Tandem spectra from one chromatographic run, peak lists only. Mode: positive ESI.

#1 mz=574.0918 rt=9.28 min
mass:81.0306, intensity:18.0;
mass:117.0899, intensity:55.7;
mass:175.1336, intensity:21.4;
mass:186.1187, intensity:26.0;
mass:215.1502, intensity:15.1;
mass:227.1994, intensity:100.0;
mass:233.1707, intensity:18.0;
mass:244.1605, intensity:23.7;
mass:352.2520, intensity:46.1;
mass:558.4694, intensity:15.4

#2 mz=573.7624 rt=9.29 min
mass:81.0293, intensity:6.6;
mass:117.0870, intensity:7.7;
mass:157.1213, intensity:3.8;
mass:175.1301, intensity:4.5;
mass:186.1235, intensity:7.6;
mass:227.2007, intensity:100.0;
mass:228.2070, intensity:16.3;
mass:233.1747, intensity:3.3;
mass:527.3729, intensity:3.1;
mass:559.4498, intensity:3.5

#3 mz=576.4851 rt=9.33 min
mass:117.0920, intensity:5.9;
mass:186.1241, intensity:5.6;
mass:199.1713, intensity:9.7;
mass:227.1997, intensity:100.0;
mass:228.2044, intensity:13.4;
mass:229.2091, intensity:4.0;
mass:255.2320, intensity:8.1;
mass:283.2595, intensity:6.0;
mass:291.2177, intensity:5.0;
mass:573.3697, intensity:4.8

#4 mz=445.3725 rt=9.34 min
mass:139.0746, intensity:56.5;
mass:225.0446, intensity:40.7;
mass:307.2873, intensity:53.7;
mass:341.1953, intensity:51.8;
mass:359.0267, intensity:38.9;
mass:399.2105, intensity:60.2;
mass:410.3445, intensity:62.9;
mass:443.2947, intensity:63.9;
mass:443.3379, intensity:100.0;
mass:445.3671, intensity:41.6

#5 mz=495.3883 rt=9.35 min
mass:98.9839, intensity:100.0;
mass:116.9955, intensity:10.1;
mass:187.0353, intensity:6.8;
mass:243.2271, intensity:5.9;
mass:267.1714, intensity:39.9;
mass:435.3606, intensity:27.6;
mass:436.3623, intensity:18.4;
mass:453.3353, intensity:22.7;
mass:457.3421, intensity:7.8;
mass:493.4123, intensity:6.2

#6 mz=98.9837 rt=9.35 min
mass:98.0432, intensity:3.7;
mass:98.0711, intensity:14.4;
mass:98.9829, intensity:100.0;
mass:99.0522, intensity:13.1;
mass:99.0885, intensity:4.5

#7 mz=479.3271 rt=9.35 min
mass:98.9836, intensity:100.0;
mass:116.9955, intensity:17.0;
mass:167.0361, intensity:5.0;
mass:267.1676, intensity:9.8;
mass:312.3034, intensity:5.6;
mass:435.3558, intensity:21.6;
mass:436.3644, intensity:6.2;
mass:476.4236, intensity:10.3;
mass:477.4250, intensity:11.0;
mass:479.3240, intensity:25.7

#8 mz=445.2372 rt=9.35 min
mass:138.0645, intensity:17.4;
mass:139.0730, intensity:17.4;
mass:183.0618, intensity:16.3;
mass:191.1788, intensity:18.5;
mass:217.1215, intensity:31.5;
mass:221.1039, intensity:16.9;
mass:399.2379, intensity:49.5;
mass:418.3806, intensity:19.0;
mass:443.2643, intensity:22.3;
mass:443.3285, intensity:100.0

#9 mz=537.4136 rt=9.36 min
mass:87.0422, intensity:8.0;
mass:184.9509, intensity:4.2;
mass:198.9053, intensity:5.8;
mass:203.1292, intensity:4.5;
mass:281.2854, intensity:4.6;
mass:282.2784, intensity:29.7;
mass:283.2817, intensity:9.6;
mass:299.3047, intensity:6.7;
mass:300.3048, intensity:6.9;
mass:537.4116, intensity:100.0

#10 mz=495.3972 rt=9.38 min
mass:98.9836, intensity:100.0;
mass:203.1252, intensity:7.6;
mass:267.1710, intensity:25.6;
mass:435.3591, intensity:45.4;
mass:437.3011, intensity:6.8;
mass:453.3228, intensity:9.6;
mass:457.3466, intensity:12.7;
mass:467.3513, intensity:6.5;
mass:493.4328, intensity:6.8;
mass:495.4009, intensity:12.4

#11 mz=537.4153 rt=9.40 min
mass:110.0686, intensity:1.7;
mass:198.9117, intensity:2.0;
mass:281.2927, intensity:3.6;
mass:282.2792, intensity:14.0;
mass:283.2795, intensity:3.1;
mass:299.3048, intensity:2.9;
mass:300.3077, intensity:2.5;
mass:334.0818, intensity:2.1;
mass:479.3260, intensity:2.6;
mass:537.4111, intensity:100.0

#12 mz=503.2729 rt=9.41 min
mass:98.9830, intensity:69.9;
mass:167.0609, intensity:31.6;
mass:175.1380, intensity:24.8;
mass:176.1457, intensity:27.8;
mass:242.0611, intensity:24.1;
mass:432.3943, intensity:27.8;
mass:457.2542, intensity:25.6;
mass:476.9962, intensity:29.3;
mass:501.3088, intensity:100.0;
mass:501.4706, intensity:27.8

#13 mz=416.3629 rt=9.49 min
mass:109.0640, intensity:5.5;
mass:119.0849, intensity:5.5;
mass:150.0677, intensity:6.0;
mass:151.0755, intensity:77.0;
mass:152.0762, intensity:15.8;
mass:177.0982, intensity:7.7;
mass:191.1057, intensity:32.4;
mass:193.1227, intensity:8.5;
mass:205.1209, intensity:5.5;
mass:416.3654, intensity:100.0

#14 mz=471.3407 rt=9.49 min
mass:85.1007, intensity:5.1;
mass:119.0053, intensity:5.2;
mass:126.0925, intensity:4.1;
mass:133.0878, intensity:5.8;
mass:206.1608, intensity:5.7;
mass:283.1740, intensity:4.8;
mass:292.1427, intensity:6.4;
mass:468.4496, intensity:4.8;
mass:469.1725, intensity:4.9;
mass:471.3350, intensity:100.0

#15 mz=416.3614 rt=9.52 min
mass:150.0689, intensity:5.0;
mass:151.0754, intensity:45.4;
mass:152.0779, intensity:6.3;
mass:177.0917, intensity:6.6;
mass:191.1053, intensity:6.2;
mass:191.2215, intensity:4.2;
mass:218.8110, intensity:4.8;
mass:305.2659, intensity:4.7;
mass:414.3074, intensity:4.4;
mass:416.3629, intensity:100.0

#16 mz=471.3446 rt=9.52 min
mass:104.9912, intensity:100.0;
mass:121.0130, intensity:41.7;
mass:122.1060, intensity:41.7;
mass:145.0997, intensity:43.3;
mass:182.1975, intensity:48.3;
mass:208.8877, intensity:61.7;
mass:468.1835, intensity:46.7;
mass:468.3679, intensity:35.0;
mass:469.3070, intensity:60.0;
mass:469.3593, intensity:35.0

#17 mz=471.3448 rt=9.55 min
mass:125.0617, intensity:42.9;
mass:157.0710, intensity:31.0;
mass:163.0559, intensity:29.8;
mass:172.1369, intensity:36.9;
mass:235.1194, intensity:32.2;
mass:251.0485, intensity:100.0;
mass:270.0901, intensity:35.7;
mass:468.2754, intensity:33.3;
mass:468.4645, intensity:35.7;
mass:469.3205, intensity:38.1

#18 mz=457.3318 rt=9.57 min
mass:93.0372, intensity:49.2;
mass:151.1526, intensity:33.8;
mass:171.0138, intensity:40.0;
mass:173.1325, intensity:41.5;
mass:190.9100, intensity:58.4;
mass:228.1292, intensity:40.0;
mass:252.1086, intensity:36.9;
mass:289.1563, intensity:41.5;
mass:439.4146, intensity:33.8;
mass:455.3327, intensity:100.0

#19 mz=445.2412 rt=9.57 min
mass:123.0825, intensity:5.8;
mass:163.1191, intensity:5.8;
mass:203.1714, intensity:5.6;
mass:399.2327, intensity:16.3;
mass:400.2336, intensity:7.7;
mass:442.4266, intensity:6.2;
mass:443.2216, intensity:7.4;
mass:443.2921, intensity:42.4;
mass:443.3308, intensity:16.8;
mass:445.2441, intensity:100.0

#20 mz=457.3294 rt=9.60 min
mass:165.1690, intensity:10.6;
mass:184.1222, intensity:10.0;
mass:188.0414, intensity:10.6;
mass:197.1519, intensity:7.1;
mass:221.0685, intensity:9.0;
mass:222.8661, intensity:7.7;
mass:242.1573, intensity:7.7;
mass:455.2256, intensity:9.0;
mass:455.3326, intensity:14.5;
mass:457.3323, intensity:100.0

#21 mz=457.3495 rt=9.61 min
mass:82.9433, intensity:7.1;
mass:116.0673, intensity:6.2;
mass:187.0360, intensity:5.9;
mass:197.0525, intensity:5.5;
mass:348.1456, intensity:5.5;
mass:401.2010, intensity:9.1;
mass:455.1294, intensity:8.2;
mass:455.2999, intensity:12.6;
mass:455.3465, intensity:14.6;
mass:457.3461, intensity:100.0

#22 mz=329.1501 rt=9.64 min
mass:93.0711, intensity:40.3;
mass:108.0457, intensity:41.7;
mass:133.0842, intensity:38.9;
mass:160.1133, intensity:34.7;
mass:208.9327, intensity:33.3;
mass:240.8833, intensity:40.3;
mass:281.8992, intensity:36.1;
mass:283.1499, intensity:100.0;
mass:311.1611, intensity:37.5;
mass:327.1567, intensity:68.1

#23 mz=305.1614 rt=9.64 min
mass:124.0859, intensity:7.6;
mass:149.0959, intensity:7.8;
mass:199.1727, intensity:5.6;
mass:213.2415, intensity:5.8;
mass:228.9815, intensity:8.6;
mass:236.9570, intensity:6.6;
mass:248.9853, intensity:6.3;
mass:254.9171, intensity:5.6;
mass:303.1240, intensity:6.1;
mass:305.1593, intensity:100.0

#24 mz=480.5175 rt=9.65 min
mass:88.0541, intensity:6.1;
mass:98.9839, intensity:5.7;
mass:205.0581, intensity:4.7;
mass:227.2026, intensity:13.3;
mass:267.1704, intensity:4.9;
mass:284.2888, intensity:5.2;
mass:312.1292, intensity:4.5;
mass:419.2470, intensity:10.9;
mass:478.4350, intensity:4.7;
mass:480.5175, intensity:100.0

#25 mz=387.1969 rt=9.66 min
mass:115.0739, intensity:5.7;
mass:173.1181, intensity:8.4;
mass:220.8636, intensity:5.5;
mass:339.3633, intensity:6.9;
mass:341.2007, intensity:9.5;
mass:371.2332, intensity:11.8;
mass:372.2543, intensity:6.9;
mass:385.2564, intensity:26.3;
mass:385.2921, intensity:13.7;
mass:387.1950, intensity:100.0

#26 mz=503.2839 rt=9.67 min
mass:164.0827, intensity:7.3;
mass:176.1305, intensity:8.3;
mass:225.1437, intensity:6.8;
mass:357.3438, intensity:9.0;
mass:367.2839, intensity:8.8;
mass:457.2927, intensity:6.8;
mass:458.2847, intensity:10.0;
mass:479.4260, intensity:9.2;
mass:501.3177, intensity:24.6;
mass:503.2805, intensity:100.0

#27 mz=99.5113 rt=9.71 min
mass:78.9996, intensity:100.0;
mass:97.4554, intensity:69.7

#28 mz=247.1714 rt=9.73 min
mass:83.0585, intensity:6.6;
mass:123.8383, intensity:4.8;
mass:124.0858, intensity:100.0;
mass:125.0853, intensity:12.0;
mass:131.0707, intensity:6.2;
mass:142.0857, intensity:6.8;
mass:148.0818, intensity:6.2;
mass:228.1149, intensity:5.6;
mass:230.1402, intensity:4.4

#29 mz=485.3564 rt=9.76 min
mass:104.9889, intensity:12.6;
mass:119.0073, intensity:8.1;
mass:257.2647, intensity:7.8;
mass:299.1705, intensity:10.8;
mass:327.2215, intensity:8.9;
mass:345.3250, intensity:8.3;
mass:411.3263, intensity:12.1;
mass:425.3401, intensity:9.9;
mass:482.3678, intensity:8.1;
mass:485.3580, intensity:100.0

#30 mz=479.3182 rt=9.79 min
mass:98.9843, intensity:95.6;
mass:267.1703, intensity:10.9;
mass:307.1086, intensity:6.5;
mass:372.2361, intensity:7.1;
mass:435.3650, intensity:10.7;
mass:436.3647, intensity:10.7;
mass:459.4305, intensity:8.8;
mass:476.4274, intensity:56.6;
mass:477.4269, intensity:17.0;
mass:479.3249, intensity:100.0

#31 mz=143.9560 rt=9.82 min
mass:92.9483, intensity:4.9;
mass:101.0643, intensity:5.5;
mass:103.0453, intensity:8.2;
mass:116.9651, intensity:10.6;
mass:117.9581, intensity:7.3;
mass:117.9778, intensity:7.3;
mass:121.9655, intensity:100.0

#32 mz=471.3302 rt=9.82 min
mass:133.0260, intensity:6.0;
mass:177.0991, intensity:6.2;
mass:242.2820, intensity:8.1;
mass:245.0267, intensity:5.8;
mass:332.3378, intensity:6.7;
mass:341.2183, intensity:6.9;
mass:425.2872, intensity:5.8;
mass:452.2768, intensity:5.8;
mass:469.3481, intensity:9.4;
mass:471.3288, intensity:100.0

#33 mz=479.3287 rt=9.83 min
mass:87.0432, intensity:5.7;
mass:98.9838, intensity:23.5;
mass:124.9351, intensity:5.5;
mass:267.1731, intensity:13.5;
mass:415.2183, intensity:6.1;
mass:435.3577, intensity:22.0;
mass:476.4271, intensity:40.5;
mass:477.2741, intensity:8.3;
mass:477.4232, intensity:19.2;
mass:479.3232, intensity:100.0

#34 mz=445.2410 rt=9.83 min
mass:141.1647, intensity:5.5;
mass:150.0957, intensity:5.3;
mass:165.0818, intensity:5.1;
mass:205.1601, intensity:7.8;
mass:239.1430, intensity:6.1;
mass:315.1898, intensity:5.9;
mass:357.1671, intensity:4.7;
mass:399.2299, intensity:12.9;
mass:443.3257, intensity:15.0;
mass:445.2421, intensity:100.0

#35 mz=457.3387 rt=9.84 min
mass:127.0738, intensity:6.4;
mass:140.0694, intensity:8.2;
mass:152.0817, intensity:6.2;
mass:171.0143, intensity:13.0;
mass:190.8999, intensity:10.4;
mass:309.2831, intensity:7.7;
mass:319.0814, intensity:7.3;
mass:411.2673, intensity:11.3;
mass:455.3410, intensity:11.9;
mass:457.3411, intensity:100.0

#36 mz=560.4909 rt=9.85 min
mass:102.0959, intensity:20.9;
mass:124.0848, intensity:24.9;
mass:145.1011, intensity:23.7;
mass:227.1995, intensity:100.0;
mass:255.2333, intensity:40.1;
mass:256.2436, intensity:22.6;
mass:411.2626, intensity:26.0;
mass:457.2737, intensity:27.1;
mass:515.3226, intensity:40.7;
mass:557.5380, intensity:35.0

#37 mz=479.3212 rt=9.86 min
mass:90.9772, intensity:7.9;
mass:98.9840, intensity:52.1;
mass:301.1740, intensity:7.3;
mass:311.1315, intensity:15.9;
mass:311.3003, intensity:9.3;
mass:435.3594, intensity:7.5;
mass:436.3742, intensity:7.2;
mass:476.4169, intensity:18.8;
mass:477.4217, intensity:22.2;
mass:479.3217, intensity:100.0

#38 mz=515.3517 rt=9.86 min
mass:142.0739, intensity:5.7;
mass:190.9090, intensity:5.7;
mass:327.2062, intensity:5.9;
mass:336.8052, intensity:7.0;
mass:510.1877, intensity:7.1;
mass:512.3847, intensity:6.3;
mass:513.3463, intensity:8.9;
mass:513.3805, intensity:6.3;
mass:513.4225, intensity:7.3;
mass:515.3592, intensity:100.0

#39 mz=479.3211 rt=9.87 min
mass:98.9836, intensity:31.7;
mass:140.9016, intensity:5.6;
mass:213.1864, intensity:4.6;
mass:234.9516, intensity:5.2;
mass:311.1347, intensity:4.9;
mass:435.3628, intensity:6.4;
mass:476.4225, intensity:14.2;
mass:477.2739, intensity:4.7;
mass:477.4512, intensity:5.2;
mass:479.3225, intensity:100.0

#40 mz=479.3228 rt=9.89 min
mass:98.9827, intensity:31.7;
mass:116.9953, intensity:4.6;
mass:123.0446, intensity:3.7;
mass:140.0719, intensity:4.0;
mass:188.9085, intensity:3.1;
mass:267.1741, intensity:7.0;
mass:322.2643, intensity:4.0;
mass:476.4238, intensity:9.4;
mass:477.4138, intensity:5.6;
mass:479.3242, intensity:100.0

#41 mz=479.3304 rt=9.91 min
mass:98.9822, intensity:100.0;
mass:133.9721, intensity:10.4;
mass:203.0260, intensity:11.0;
mass:435.3618, intensity:27.8;
mass:436.3685, intensity:18.4;
mass:437.3552, intensity:13.7;
mass:463.3280, intensity:9.4;
mass:476.2823, intensity:9.7;
mass:476.4230, intensity:43.5;
mass:477.4007, intensity:18.4

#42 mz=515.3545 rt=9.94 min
mass:227.1973, intensity:5.2;
mass:284.2976, intensity:6.6;
mass:287.1234, intensity:5.5;
mass:395.3842, intensity:6.1;
mass:469.3109, intensity:6.6;
mass:471.3002, intensity:5.3;
mass:479.3906, intensity:6.8;
mass:501.0144, intensity:7.2;
mass:513.4489, intensity:6.6;
mass:515.3507, intensity:100.0

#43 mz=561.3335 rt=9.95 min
mass:113.0571, intensity:6.8;
mass:124.0868, intensity:10.4;
mass:392.8321, intensity:8.9;
mass:395.2367, intensity:7.7;
mass:457.2704, intensity:7.0;
mass:515.3126, intensity:11.0;
mass:559.3783, intensity:73.1;
mass:559.4794, intensity:7.3;
mass:559.5141, intensity:9.8;
mass:561.3268, intensity:100.0

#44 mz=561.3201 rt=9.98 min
mass:98.9851, intensity:9.3;
mass:124.0880, intensity:11.0;
mass:282.2762, intensity:10.4;
mass:314.7722, intensity:6.7;
mass:515.3216, intensity:19.4;
mass:558.4200, intensity:9.1;
mass:559.1671, intensity:8.8;
mass:559.3768, intensity:70.1;
mass:559.5211, intensity:22.6;
mass:561.3251, intensity:100.0

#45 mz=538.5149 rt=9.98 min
mass:101.0690, intensity:11.2;
mass:190.8656, intensity:11.5;
mass:264.2694, intensity:97.6;
mass:265.2754, intensity:13.1;
mass:266.2921, intensity:12.2;
mass:282.2825, intensity:100.0;
mass:283.2826, intensity:21.0;
mass:502.5082, intensity:12.5;
mass:520.5067, intensity:45.3;
mass:521.5167, intensity:30.4

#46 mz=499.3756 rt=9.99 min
mass:87.0412, intensity:13.2;
mass:133.0216, intensity:8.6;
mass:203.1248, intensity:7.2;
mass:231.1667, intensity:4.9;
mass:337.3932, intensity:5.3;
mass:457.3365, intensity:11.6;
mass:458.3477, intensity:13.0;
mass:480.3723, intensity:5.4;
mass:497.2395, intensity:10.1;
mass:499.3757, intensity:100.0

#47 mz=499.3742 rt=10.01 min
mass:133.0228, intensity:16.7;
mass:291.2133, intensity:6.7;
mass:457.3393, intensity:9.1;
mass:458.3475, intensity:7.4;
mass:481.3032, intensity:5.7;
mass:496.4832, intensity:8.1;
mass:497.2341, intensity:20.7;
mass:497.2816, intensity:6.1;
mass:497.4699, intensity:6.6;
mass:499.3724, intensity:100.0

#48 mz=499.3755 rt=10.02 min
mass:87.0450, intensity:31.2;
mass:98.9819, intensity:8.4;
mass:101.0744, intensity:7.0;
mass:133.0210, intensity:12.8;
mass:175.1487, intensity:6.8;
mass:457.3432, intensity:20.3;
mass:458.3595, intensity:11.5;
mass:497.2380, intensity:11.7;
mass:497.3515, intensity:13.5;
mass:499.3755, intensity:100.0

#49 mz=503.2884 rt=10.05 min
mass:399.2333, intensity:15.6;
mass:457.2751, intensity:12.4;
mass:458.2789, intensity:6.2;
mass:465.3455, intensity:6.0;
mass:483.3555, intensity:10.9;
mass:500.3759, intensity:12.8;
mass:500.4408, intensity:13.9;
mass:501.2844, intensity:13.3;
mass:501.3432, intensity:32.9;
mass:503.2817, intensity:100.0

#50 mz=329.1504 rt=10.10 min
mass:124.0912, intensity:46.7;
mass:162.0471, intensity:35.0;
mass:171.0923, intensity:46.7;
mass:212.8797, intensity:42.9;
mass:236.8933, intensity:33.8;
mass:263.8954, intensity:100.0;
mass:281.9109, intensity:50.6;
mass:282.8992, intensity:46.7;
mass:283.1500, intensity:40.2;
mass:310.2371, intensity:42.9

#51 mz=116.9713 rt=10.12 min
mass:74.9257, intensity:13.7;
mass:74.9375, intensity:11.3;
mass:76.9327, intensity:12.7;
mass:92.9465, intensity:15.7;
mass:116.9695, intensity:100.0

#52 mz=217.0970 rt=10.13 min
mass:80.9453, intensity:43.9;
mass:133.9287, intensity:47.4;
mass:135.9249, intensity:100.0;
mass:135.9486, intensity:33.3;
mass:174.9631, intensity:96.5;
mass:215.0603, intensity:36.8

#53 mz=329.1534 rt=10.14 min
mass:173.0666, intensity:8.9;
mass:208.9341, intensity:7.3;
mass:241.9516, intensity:6.6;
mass:281.9000, intensity:6.6;
mass:283.1476, intensity:21.8;
mass:288.1217, intensity:8.0;
mass:288.8994, intensity:6.4;
mass:289.9915, intensity:7.5;
mass:327.1819, intensity:5.7;
mass:329.1573, intensity:100.0

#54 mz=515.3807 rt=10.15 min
mass:83.0575, intensity:88.9;
mass:85.0740, intensity:86.1;
mass:165.0856, intensity:66.7;
mass:197.0838, intensity:75.0;
mass:203.0978, intensity:72.2;
mass:254.8927, intensity:63.9;
mass:274.2453, intensity:86.1;
mass:373.2638, intensity:83.3;
mass:378.1559, intensity:100.0;
mass:390.7546, intensity:66.7

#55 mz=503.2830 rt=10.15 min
mass:87.0459, intensity:5.2;
mass:115.9622, intensity:4.6;
mass:177.1088, intensity:5.1;
mass:350.9410, intensity:4.3;
mass:403.8177, intensity:6.4;
mass:483.3467, intensity:5.1;
mass:500.3906, intensity:6.0;
mass:501.3328, intensity:10.3;
mass:501.3823, intensity:12.1;
mass:503.2820, intensity:100.0

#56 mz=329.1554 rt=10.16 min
mass:85.0996, intensity:8.2;
mass:187.2256, intensity:7.5;
mass:263.8879, intensity:20.5;
mass:268.2656, intensity:8.2;
mass:281.9010, intensity:8.6;
mass:283.1528, intensity:11.5;
mass:327.2169, intensity:9.3;
mass:327.3115, intensity:6.6;
mass:327.3790, intensity:10.6;
mass:329.1576, intensity:100.0

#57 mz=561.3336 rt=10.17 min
mass:103.0739, intensity:8.3;
mass:124.0861, intensity:13.6;
mass:246.1512, intensity:8.1;
mass:264.2852, intensity:9.2;
mass:299.3060, intensity:9.0;
mass:515.3151, intensity:12.9;
mass:558.4313, intensity:13.4;
mass:559.1453, intensity:9.9;
mass:559.3776, intensity:100.0;
mass:559.5235, intensity:28.6

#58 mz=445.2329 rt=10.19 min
mass:167.0725, intensity:25.4;
mass:224.0695, intensity:22.1;
mass:296.1888, intensity:23.8;
mass:341.1825, intensity:30.3;
mass:365.7418, intensity:24.6;
mass:367.1564, intensity:22.1;
mass:399.2201, intensity:20.5;
mass:399.2494, intensity:19.7;
mass:443.2959, intensity:100.0;
mass:443.3326, intensity:83.6

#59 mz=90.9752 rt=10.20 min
mass:89.0057, intensity:100.0;
mass:89.1055, intensity:75.5

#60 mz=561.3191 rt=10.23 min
mass:255.2312, intensity:5.5;
mass:282.2745, intensity:5.4;
mass:310.3075, intensity:16.8;
mass:458.2756, intensity:6.2;
mass:515.3207, intensity:9.4;
mass:558.3489, intensity:6.2;
mass:559.2972, intensity:5.4;
mass:559.3787, intensity:83.5;
mass:559.5190, intensity:36.3;
mass:561.3224, intensity:100.0

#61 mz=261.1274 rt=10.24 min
mass:133.0951, intensity:11.4;
mass:151.0417, intensity:8.8;
mass:193.1609, intensity:7.6;
mass:204.9817, intensity:7.9;
mass:233.9013, intensity:8.5;
mass:261.1303, intensity:100.0

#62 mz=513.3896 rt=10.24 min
mass:147.0372, intensity:13.4;
mass:253.2670, intensity:10.8;
mass:256.2615, intensity:14.0;
mass:283.1826, intensity:11.4;
mass:345.0273, intensity:11.1;
mass:469.3094, intensity:13.7;
mass:509.8510, intensity:11.4;
mass:510.3971, intensity:19.1;
mass:511.4045, intensity:19.9;
mass:513.3873, intensity:100.0

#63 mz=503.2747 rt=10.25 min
mass:90.9766, intensity:31.1;
mass:133.9734, intensity:32.1;
mass:227.0461, intensity:26.4;
mass:289.1792, intensity:31.1;
mass:307.2074, intensity:32.1;
mass:453.2850, intensity:28.3;
mass:457.2747, intensity:100.0;
mass:471.7846, intensity:33.9;
mass:500.3799, intensity:27.4;
mass:501.2716, intensity:32.1

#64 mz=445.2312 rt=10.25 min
mass:217.0387, intensity:44.0;
mass:271.1663, intensity:41.3;
mass:275.0081, intensity:37.3;
mass:338.2942, intensity:38.7;
mass:341.1961, intensity:64.0;
mass:342.2064, intensity:36.0;
mass:381.7912, intensity:36.0;
mass:399.2399, intensity:100.0;
mass:401.1924, intensity:40.0;
mass:443.3157, intensity:97.3

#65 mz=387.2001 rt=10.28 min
mass:133.0883, intensity:10.7;
mass:152.0587, intensity:6.7;
mass:152.1518, intensity:7.5;
mass:206.1631, intensity:6.5;
mass:272.1407, intensity:5.9;
mass:339.3456, intensity:10.1;
mass:341.3770, intensity:7.7;
mass:346.9759, intensity:7.3;
mass:385.2533, intensity:25.7;
mass:387.1982, intensity:100.0

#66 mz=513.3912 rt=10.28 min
mass:131.0798, intensity:24.7;
mass:133.0252, intensity:62.9;
mass:147.0383, intensity:32.8;
mass:221.1433, intensity:19.9;
mass:284.2737, intensity:23.1;
mass:320.2897, intensity:16.7;
mass:510.3683, intensity:24.2;
mass:510.3967, intensity:29.6;
mass:510.5019, intensity:40.9;
mass:513.3904, intensity:100.0

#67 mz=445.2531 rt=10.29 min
mass:93.0711, intensity:26.2;
mass:184.1050, intensity:21.4;
mass:209.9446, intensity:23.4;
mass:245.0811, intensity:17.9;
mass:341.1948, intensity:26.2;
mass:351.8445, intensity:19.3;
mass:384.1803, intensity:17.9;
mass:399.2542, intensity:51.0;
mass:442.3397, intensity:19.3;
mass:443.3005, intensity:100.0

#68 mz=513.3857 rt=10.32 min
mass:119.0051, intensity:13.1;
mass:147.0427, intensity:15.4;
mass:216.9259, intensity:15.4;
mass:295.1642, intensity:14.0;
mass:328.9907, intensity:19.0;
mass:469.3206, intensity:13.6;
mass:469.3712, intensity:15.4;
mass:481.2937, intensity:15.8;
mass:510.4185, intensity:16.7;
mass:513.3920, intensity:100.0

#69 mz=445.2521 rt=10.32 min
mass:98.9835, intensity:17.7;
mass:166.1023, intensity:30.6;
mass:227.0614, intensity:25.9;
mass:229.0853, intensity:19.0;
mass:237.1436, intensity:17.0;
mass:399.2333, intensity:28.6;
mass:442.2843, intensity:20.4;
mass:443.0280, intensity:32.6;
mass:443.3006, intensity:73.5;
mass:443.3354, intensity:100.0

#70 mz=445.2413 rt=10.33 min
mass:138.1401, intensity:2.7;
mass:152.9515, intensity:2.7;
mass:205.1066, intensity:3.4;
mass:326.9466, intensity:4.3;
mass:341.1989, intensity:2.4;
mass:376.9485, intensity:3.4;
mass:399.2378, intensity:12.2;
mass:425.3078, intensity:4.3;
mass:443.3305, intensity:19.6;
mass:445.2416, intensity:100.0

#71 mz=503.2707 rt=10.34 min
mass:98.9853, intensity:58.6;
mass:133.0860, intensity:55.2;
mass:205.1637, intensity:41.4;
mass:237.1840, intensity:70.7;
mass:303.2960, intensity:63.8;
mass:320.3007, intensity:56.9;
mass:327.2095, intensity:48.3;
mass:457.2808, intensity:84.5;
mass:478.8112, intensity:55.2;
mass:501.3321, intensity:100.0

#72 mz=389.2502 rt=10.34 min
mass:80.9494, intensity:6.3;
mass:251.1491, intensity:5.1;
mass:341.1997, intensity:12.6;
mass:342.2010, intensity:8.7;
mass:355.0473, intensity:4.6;
mass:360.2199, intensity:6.3;
mass:387.1453, intensity:8.2;
mass:387.1958, intensity:100.0;
mass:387.2640, intensity:5.5;
mass:389.2512, intensity:50.4

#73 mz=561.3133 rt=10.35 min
mass:124.0876, intensity:14.2;
mass:139.9880, intensity:5.7;
mass:310.3136, intensity:16.0;
mass:311.1410, intensity:6.2;
mass:515.2968, intensity:9.4;
mass:515.3277, intensity:17.2;
mass:516.3264, intensity:6.6;
mass:559.2943, intensity:19.1;
mass:559.3842, intensity:100.0;
mass:559.5239, intensity:28.7

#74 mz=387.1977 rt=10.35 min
mass:133.0859, intensity:6.3;
mass:200.1539, intensity:4.5;
mass:283.1496, intensity:11.6;
mass:295.1886, intensity:4.8;
mass:298.9662, intensity:5.2;
mass:299.1394, intensity:5.3;
mass:341.1948, intensity:17.6;
mass:372.2428, intensity:4.7;
mass:385.2561, intensity:39.5;
mass:387.2005, intensity:100.0

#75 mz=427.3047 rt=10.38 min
mass:82.9462, intensity:5.8;
mass:90.9752, intensity:12.3;
mass:117.9546, intensity:5.8;
mass:237.9933, intensity:6.7;
mass:285.1393, intensity:5.0;
mass:318.0417, intensity:6.9;
mass:365.9858, intensity:5.2;
mass:386.9930, intensity:8.2;
mass:425.1796, intensity:8.4;
mass:427.3043, intensity:100.0

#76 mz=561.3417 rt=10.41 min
mass:85.0975, intensity:4.7;
mass:124.0899, intensity:5.3;
mass:140.9738, intensity:4.2;
mass:210.1202, intensity:5.8;
mass:292.2888, intensity:4.2;
mass:461.3190, intensity:4.4;
mass:503.3031, intensity:4.6;
mass:515.3218, intensity:14.3;
mass:559.3826, intensity:100.0;
mass:559.5185, intensity:23.9

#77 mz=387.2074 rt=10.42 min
mass:134.0972, intensity:23.1;
mass:256.1879, intensity:24.8;
mass:287.1399, intensity:23.1;
mass:303.8463, intensity:20.5;
mass:341.1906, intensity:16.2;
mass:346.9901, intensity:19.7;
mass:358.8188, intensity:17.9;
mass:364.2847, intensity:25.6;
mass:385.2555, intensity:100.0;
mass:385.2924, intensity:20.5

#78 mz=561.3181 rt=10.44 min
mass:171.1381, intensity:4.4;
mass:310.3079, intensity:7.3;
mass:395.1165, intensity:4.7;
mass:473.2676, intensity:4.6;
mass:476.9517, intensity:4.7;
mass:515.3268, intensity:11.5;
mass:559.3817, intensity:85.5;
mass:559.5137, intensity:43.0;
mass:559.8071, intensity:6.4;
mass:561.3242, intensity:100.0

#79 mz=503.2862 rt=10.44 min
mass:138.8548, intensity:7.2;
mass:156.9910, intensity:7.1;
mass:255.0549, intensity:5.5;
mass:457.2677, intensity:15.2;
mass:458.2736, intensity:6.4;
mass:476.0023, intensity:5.1;
mass:483.3551, intensity:5.1;
mass:501.3716, intensity:8.3;
mass:501.4493, intensity:5.5;
mass:503.2881, intensity:100.0

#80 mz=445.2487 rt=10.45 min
mass:114.0662, intensity:6.2;
mass:341.1924, intensity:6.2;
mass:354.1762, intensity:3.7;
mass:390.2136, intensity:7.4;
mass:399.2334, intensity:9.0;
mass:402.0261, intensity:4.4;
mass:443.1944, intensity:4.4;
mass:443.2877, intensity:12.0;
mass:443.3353, intensity:8.9;
mass:445.2422, intensity:100.0

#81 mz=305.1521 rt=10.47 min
mass:186.0545, intensity:6.6;
mass:202.0709, intensity:4.9;
mass:208.0559, intensity:6.4;
mass:235.0854, intensity:8.1;
mass:245.0055, intensity:7.9;
mass:245.0388, intensity:6.6;
mass:281.9011, intensity:5.4;
mass:287.1223, intensity:5.2;
mass:303.1535, intensity:9.8;
mass:305.1550, intensity:100.0

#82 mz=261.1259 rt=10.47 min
mass:116.9694, intensity:63.1;
mass:136.1204, intensity:50.0;
mass:210.8915, intensity:60.9;
mass:238.8801, intensity:80.5;
mass:243.8832, intensity:73.9;
mass:246.9019, intensity:54.3;
mass:251.9121, intensity:100.0;
mass:253.9161, intensity:65.2;
mass:255.9823, intensity:54.3;
mass:256.8814, intensity:58.7

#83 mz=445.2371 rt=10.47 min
mass:218.9580, intensity:4.4;
mass:277.2524, intensity:4.8;
mass:353.1855, intensity:8.3;
mass:371.2289, intensity:4.6;
mass:390.2133, intensity:5.5;
mass:399.1976, intensity:5.0;
mass:399.2377, intensity:9.8;
mass:443.2923, intensity:7.3;
mass:443.3318, intensity:5.6;
mass:445.2427, intensity:100.0

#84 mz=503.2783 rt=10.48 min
mass:143.0492, intensity:6.5;
mass:199.0935, intensity:4.8;
mass:214.1133, intensity:4.7;
mass:336.9746, intensity:8.0;
mass:399.2451, intensity:5.9;
mass:428.2384, intensity:5.0;
mass:437.2227, intensity:6.9;
mass:457.2730, intensity:16.7;
mass:500.3533, intensity:5.7;
mass:503.2822, intensity:100.0

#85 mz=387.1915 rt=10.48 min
mass:283.1509, intensity:6.2;
mass:289.2234, intensity:5.6;
mass:318.3582, intensity:5.1;
mass:320.1243, intensity:7.5;
mass:339.2260, intensity:5.3;
mass:341.1937, intensity:12.0;
mass:353.6940, intensity:6.2;
mass:385.2278, intensity:12.8;
mass:385.2567, intensity:33.0;
mass:387.1969, intensity:100.0

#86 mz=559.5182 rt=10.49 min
mass:87.0457, intensity:5.9;
mass:206.1423, intensity:3.2;
mass:291.6893, intensity:3.4;
mass:292.9249, intensity:3.2;
mass:423.2703, intensity:3.1;
mass:515.3209, intensity:10.7;
mass:556.3736, intensity:7.5;
mass:557.3812, intensity:4.9;
mass:557.4128, intensity:4.8;
mass:559.5204, intensity:100.0

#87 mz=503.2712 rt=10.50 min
mass:91.0490, intensity:45.6;
mass:195.1063, intensity:49.4;
mass:207.1450, intensity:39.2;
mass:233.1797, intensity:41.8;
mass:266.2408, intensity:53.2;
mass:297.2780, intensity:38.0;
mass:371.2330, intensity:38.0;
mass:399.2363, intensity:36.7;
mass:457.2776, intensity:100.0;
mass:478.9693, intensity:34.2

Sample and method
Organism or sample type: Homo sapiens
MS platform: maXis
Study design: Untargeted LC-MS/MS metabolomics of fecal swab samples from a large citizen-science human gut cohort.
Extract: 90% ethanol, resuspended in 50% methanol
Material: feces
Study: AmericanGut3K dataset
